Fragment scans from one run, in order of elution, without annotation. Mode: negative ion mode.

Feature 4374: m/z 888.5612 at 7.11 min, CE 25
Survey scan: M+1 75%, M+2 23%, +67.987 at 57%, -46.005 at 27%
m/z	Rel. Int.
88.0949	0.05
112.9849	1.00
214.8548	0.11
635.4888	0.07
735.9819	0.06

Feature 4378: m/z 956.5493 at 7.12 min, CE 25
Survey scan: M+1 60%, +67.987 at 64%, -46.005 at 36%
m/z	Rel. Int.
95.9294	0.11
112.9849	1.00
180.9730	0.15
214.2146	0.19
442.5360	0.11

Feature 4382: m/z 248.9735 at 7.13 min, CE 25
m/z	Rel. Int.
112.9849	1.00
180.9091	0.09
180.9239	0.03
180.9722	0.03
248.9739	0.77

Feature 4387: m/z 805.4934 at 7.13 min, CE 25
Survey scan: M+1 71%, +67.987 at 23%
m/z	Rel. Int.
102.9557	0.11
105.9260	0.12
112.9845	0.12
122.9860	0.12
152.9953	0.13
241.0121	0.24
253.2177	0.13
267.2339	1.00
281.2503	0.22
283.2442	0.21
327.2350	0.45
805.4943	0.89

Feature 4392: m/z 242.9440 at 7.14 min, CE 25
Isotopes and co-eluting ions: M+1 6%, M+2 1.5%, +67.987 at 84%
m/z	Rel. Int.
146.9607	0.27
174.9558	1.00

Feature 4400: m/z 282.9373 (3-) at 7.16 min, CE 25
m/z	Rel. Int.
83.2809	0.10
92.0754	0.12
103.5251	0.10
105.0098	0.09
146.6752	0.11
146.9605	1.00
154.8965	0.13
165.9344	0.12
166.0077	0.11
213.9402	0.10
214.9495	0.24
344.5853	0.12
420.0496	0.13
455.7007	0.10
701.7817	0.14

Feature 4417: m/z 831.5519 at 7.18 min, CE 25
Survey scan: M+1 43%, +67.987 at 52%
m/z	Rel. Int.
102.9559	0.10
106.1219	0.08
112.9849	1.00
279.2333	0.11
424.5094	0.09
542.7330	0.08
703.5428	0.15

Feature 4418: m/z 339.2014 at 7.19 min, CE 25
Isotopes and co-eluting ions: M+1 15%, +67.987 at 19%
m/z	Rel. Int.
134.9768	0.09
158.9285	0.07
174.8101	0.05
192.1469	0.05
202.9647	0.09
203.9360	0.06
213.7731	0.10
213.7962	0.09
224.9878	0.06
301.9448	0.11
339.2010	1.00

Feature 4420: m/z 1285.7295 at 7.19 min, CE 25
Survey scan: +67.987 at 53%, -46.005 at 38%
m/z	Rel. Int.
113.0241	0.39
120.1022	0.33
301.9040	1.00
565.0280	0.40

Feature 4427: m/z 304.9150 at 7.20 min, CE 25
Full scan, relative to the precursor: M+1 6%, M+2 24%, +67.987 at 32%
m/z	Rel. Int.
146.9608	0.17
174.9559	1.00
304.9147	0.03

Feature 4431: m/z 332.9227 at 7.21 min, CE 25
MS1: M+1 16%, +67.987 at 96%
m/z	Rel. Int.
96.0373	0.04
99.0990	0.04
112.9849	1.00
125.1610	0.05
174.9554	0.08
180.9728	0.09
196.8853	0.06
264.8736	0.05
265.1480	0.22
301.9459	0.10
307.0225	0.07

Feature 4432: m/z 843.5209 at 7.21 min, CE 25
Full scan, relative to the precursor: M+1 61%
m/z	Rel. Int.
152.9947	0.20
235.1390	0.15
264.2394	0.16
305.2496	1.00
327.2354	0.60
336.2348	0.15
479.3212	0.17
843.5124	0.77

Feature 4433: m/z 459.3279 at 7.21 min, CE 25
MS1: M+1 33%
m/z	Rel. Int.
169.9518	0.05
174.9558	0.11
215.0343	0.13
254.9227	0.10
333.7115	0.06
459.3294	1.00

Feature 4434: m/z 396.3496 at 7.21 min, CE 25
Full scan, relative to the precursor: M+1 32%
m/z	Rel. Int.
88.9854	0.12
174.9562	0.30
191.9469	1.00
192.9283	0.20
211.9550	0.14
396.3507	0.69

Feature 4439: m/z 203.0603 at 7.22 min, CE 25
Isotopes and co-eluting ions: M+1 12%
m/z	Rel. Int.
114.9381	0.08
118.9659	0.09
156.9989	0.08
158.9967	0.04
161.0128	1.00
175.0646	0.02
201.0447	0.03
203.0601	0.25

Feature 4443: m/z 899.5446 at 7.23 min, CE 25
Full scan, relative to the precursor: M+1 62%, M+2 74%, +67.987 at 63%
m/z	Rel. Int.
111.8800	0.11
112.9848	1.00
171.0054	0.13
253.2183	0.11
337.2759	0.10
388.8207	0.10
703.5412	0.25
767.1769	0.14
831.5101	0.16
834.7979	0.11

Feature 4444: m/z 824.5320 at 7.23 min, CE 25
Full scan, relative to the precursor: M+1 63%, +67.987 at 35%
m/z	Rel. Int.
112.9848	0.76
141.0897	0.64
171.1024	1.00
255.2332	0.87
301.9410	0.83

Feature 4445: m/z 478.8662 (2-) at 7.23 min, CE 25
m/z	Rel. Int.
94.7314	0.15
107.5043	0.13
132.1254	0.15
201.5931	0.13
206.9167	0.37
274.9051	1.00
342.8919	0.46
552.0497	0.15
621.8526	0.15
676.9037	0.14
814.1687	0.16

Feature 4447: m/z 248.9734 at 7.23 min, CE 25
m/z	Rel. Int.
112.9849	1.00
180.9122	0.08
180.9237	0.03
180.9729	0.02
248.9739	0.76

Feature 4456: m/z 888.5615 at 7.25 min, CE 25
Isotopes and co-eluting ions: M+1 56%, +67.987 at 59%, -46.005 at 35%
m/z	Rel. Int.
112.9848	1.00
119.9370	0.22
153.1575	0.21
217.9191	0.33
434.8499	0.25
476.3748	0.21
526.7322	0.25
787.9727	0.26

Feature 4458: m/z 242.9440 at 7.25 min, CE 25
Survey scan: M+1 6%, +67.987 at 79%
m/z	Rel. Int.
146.9607	0.26
174.9558	1.00

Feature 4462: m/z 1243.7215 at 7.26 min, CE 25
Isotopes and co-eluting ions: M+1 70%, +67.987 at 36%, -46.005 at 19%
m/z	Rel. Int.
101.0237	0.54
113.0238	1.00
161.0457	0.49
216.8760	0.41
254.3026	0.34
262.8709	0.35
329.8674	0.37
1197.7123	0.76

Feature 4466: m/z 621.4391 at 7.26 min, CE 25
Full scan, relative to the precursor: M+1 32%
m/z	Rel. Int.
176.0138	0.47
214.8503	1.00
301.9523	0.54
619.7606	0.67

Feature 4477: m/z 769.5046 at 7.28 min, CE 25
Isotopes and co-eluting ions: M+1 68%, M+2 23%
m/z	Rel. Int.
101.9991	0.12
253.2181	0.27
277.2192	0.86
279.2342	0.62
281.2484	1.00
305.2506	0.17
436.3449	0.14
555.3815	0.14
769.5096	0.62

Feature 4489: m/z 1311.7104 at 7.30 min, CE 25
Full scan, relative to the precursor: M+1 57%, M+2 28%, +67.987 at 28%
m/z	Rel. Int.
173.8428	0.98
367.3254	1.00
375.0903	0.93
410.1595	0.91
501.4185	0.98

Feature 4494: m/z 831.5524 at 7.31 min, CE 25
m/z	Rel. Int.
78.9582	0.15
88.1171	0.13
112.9849	1.00
135.1083	0.13
152.9958	0.25
160.8208	0.15
208.0865	0.11
241.0127	0.42
253.2176	0.35
279.2340	0.56

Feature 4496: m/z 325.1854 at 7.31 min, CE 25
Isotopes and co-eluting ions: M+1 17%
m/z	Rel. Int.
121.9432	0.03
126.9045	0.07
144.9031	0.06
146.9605	0.08
174.9554	0.08
189.0082	0.30
210.9491	0.05
325.1842	1.00

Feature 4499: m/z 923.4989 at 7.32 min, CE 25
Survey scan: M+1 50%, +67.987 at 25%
m/z	Rel. Int.
78.0042	0.13
112.9847	0.25
133.8668	0.13
152.9955	0.13
200.8537	0.16
241.0137	0.20
255.2331	0.21
256.8870	0.14
502.0219	0.17
819.4224	0.15
855.5101	1.00
889.7985	0.14

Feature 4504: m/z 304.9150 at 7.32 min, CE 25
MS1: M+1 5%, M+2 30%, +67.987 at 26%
m/z	Rel. Int.
146.9608	0.15
174.9559	1.00
304.9155	0.04

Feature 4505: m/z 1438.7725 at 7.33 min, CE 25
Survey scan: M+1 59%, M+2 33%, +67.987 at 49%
m/z	Rel. Int.
87.0082	0.49
113.0138	0.23
113.0231	0.24
142.1441	0.22
260.1338	0.19
290.0894	1.00
302.3158	0.23
480.1120	0.22
516.7767	0.25
711.2828	0.24
1370.7671	0.47

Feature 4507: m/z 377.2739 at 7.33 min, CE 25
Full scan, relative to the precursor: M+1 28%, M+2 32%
m/z	Rel. Int.
104.9533	1.00
113.8425	0.23
133.9921	0.22
174.9560	0.43
373.7855	0.24

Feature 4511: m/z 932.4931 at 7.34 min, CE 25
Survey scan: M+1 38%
m/z	Rel. Int.
79.1024	0.13
112.9848	1.00
129.8489	0.15
254.7821	0.15
556.4455	0.21

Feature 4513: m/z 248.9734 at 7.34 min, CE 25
m/z	Rel. Int.
112.9849	1.00
180.9124	0.08
180.9238	0.02
180.9727	0.02
248.9740	0.75

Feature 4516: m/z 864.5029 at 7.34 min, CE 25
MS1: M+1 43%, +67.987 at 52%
m/z	Rel. Int.
89.9412	0.12
99.0456	0.13
112.9849	1.00
336.1149	0.14

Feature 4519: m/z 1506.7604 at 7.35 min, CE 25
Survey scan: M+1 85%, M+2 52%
m/z	Rel. Int.
75.2285	0.42
87.0076	0.65
116.6589	0.39
123.3749	0.36
183.6433	0.41
190.3701	0.37
214.3267	0.89
290.0867	1.00
362.1790	0.44
381.0875	0.42
608.5524	0.41
1488.0216	0.46

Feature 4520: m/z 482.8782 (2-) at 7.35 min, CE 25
m/z	Rel. Int.
83.8835	0.06
101.8435	0.06
101.9013	0.06
105.0084	0.05
163.2811	0.06
278.9155	1.00
304.2362	0.06
346.9029	0.16
347.9753	0.06
476.4637	0.06

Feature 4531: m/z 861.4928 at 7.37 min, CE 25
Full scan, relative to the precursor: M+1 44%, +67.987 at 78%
m/z	Rel. Int.
102.9564	0.42
112.9842	0.36
120.8962	0.31
174.9559	0.44
255.2342	1.00
283.2447	0.39
294.8423	0.39
295.9283	0.30
327.2355	0.51
793.5062	0.53

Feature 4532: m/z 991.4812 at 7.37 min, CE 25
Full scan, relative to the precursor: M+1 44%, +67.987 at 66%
m/z	Rel. Int.
112.9850	0.25
152.8818	0.22
234.1188	0.31
419.7424	0.27
855.5035	1.00

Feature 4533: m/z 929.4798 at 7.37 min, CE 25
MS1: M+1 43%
m/z	Rel. Int.
112.9854	1.00
174.9564	0.91
185.1940	0.53
186.8631	0.47
190.9236	0.49
248.0203	0.63

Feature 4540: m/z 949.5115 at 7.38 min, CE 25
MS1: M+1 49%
m/z	Rel. Int.
89.9550	0.20
112.9846	0.25
497.7796	0.24
550.3884	0.21
792.6716	0.26
881.5286	1.00

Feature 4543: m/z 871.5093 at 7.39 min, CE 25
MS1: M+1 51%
m/z	Rel. Int.
99.4631	0.15
112.9851	1.00
142.0809	0.15
146.6603	0.16
214.6763	0.29
214.6962	0.20
237.4146	0.16

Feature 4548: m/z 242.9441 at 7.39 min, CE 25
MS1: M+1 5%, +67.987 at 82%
m/z	Rel. Int.
146.9607	0.26
174.9558	1.00

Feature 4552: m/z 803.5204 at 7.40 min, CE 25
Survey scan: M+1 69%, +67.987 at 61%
m/z	Rel. Int.
112.9848	1.00
205.9077	0.12
214.1483	0.21
675.5187	0.16

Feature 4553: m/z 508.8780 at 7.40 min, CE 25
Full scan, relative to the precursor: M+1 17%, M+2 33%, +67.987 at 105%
m/z	Rel. Int.
127.0824	0.03
139.9503	0.04
174.9560	0.46
236.9369	0.04
304.9147	1.00

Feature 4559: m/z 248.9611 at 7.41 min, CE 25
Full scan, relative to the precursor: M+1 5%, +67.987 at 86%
m/z	Rel. Int.
112.9849	1.00
154.9731	0.02
180.9120	0.09
180.9234	0.03
180.9727	0.03

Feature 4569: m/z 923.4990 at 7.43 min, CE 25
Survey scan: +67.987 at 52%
m/z	Rel. Int.
153.9625	0.22
199.1968	0.23
267.0191	0.26
301.9070	0.24
328.9974	0.38
485.5787	0.24
491.3001	0.27
563.6349	0.30
855.5135	1.00
867.1963	0.25

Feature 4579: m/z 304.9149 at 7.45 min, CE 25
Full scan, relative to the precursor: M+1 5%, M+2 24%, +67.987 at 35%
m/z	Rel. Int.
146.9607	0.16
174.9558	1.00
304.9150	0.03

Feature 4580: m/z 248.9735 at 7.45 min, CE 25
m/z	Rel. Int.
112.9849	1.00
180.9122	0.09
180.9238	0.03
180.9721	0.03
248.9739	0.90

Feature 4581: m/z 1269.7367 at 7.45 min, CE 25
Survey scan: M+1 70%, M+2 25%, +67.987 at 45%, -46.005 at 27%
m/z	Rel. Int.
85.0286	0.29
95.0128	0.23
100.0397	0.36
101.0237	0.38
112.9852	0.22
113.0236	0.91
119.0341	0.25
161.0452	0.60
182.1410	0.24
190.1420	0.21
214.1117	0.31
214.1331	0.54
220.0839	0.21
244.1289	0.21
594.2925	0.22
1223.7405	1.00

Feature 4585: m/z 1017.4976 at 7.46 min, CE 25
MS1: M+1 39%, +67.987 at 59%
m/z	Rel. Int.
83.9886	0.13
112.9852	0.24
241.0125	0.18
273.1346	0.16
410.8367	0.15
499.8156	0.18
881.5210	1.00

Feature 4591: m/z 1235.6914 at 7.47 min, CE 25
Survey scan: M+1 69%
m/z	Rel. Int.
75.8809	0.45
112.8450	0.44
171.1877	0.49
215.0863	0.44
290.0901	1.00
341.3082	0.51
383.6947	0.48
542.4011	0.63
1189.6815	0.56
1207.4998	0.51

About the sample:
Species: Homo sapiens
Mass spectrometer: ABI Sciex 6600 TripleTOF
Material: Cultured cells
Strain: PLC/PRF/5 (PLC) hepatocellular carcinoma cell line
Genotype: circLARP2 knockout
Run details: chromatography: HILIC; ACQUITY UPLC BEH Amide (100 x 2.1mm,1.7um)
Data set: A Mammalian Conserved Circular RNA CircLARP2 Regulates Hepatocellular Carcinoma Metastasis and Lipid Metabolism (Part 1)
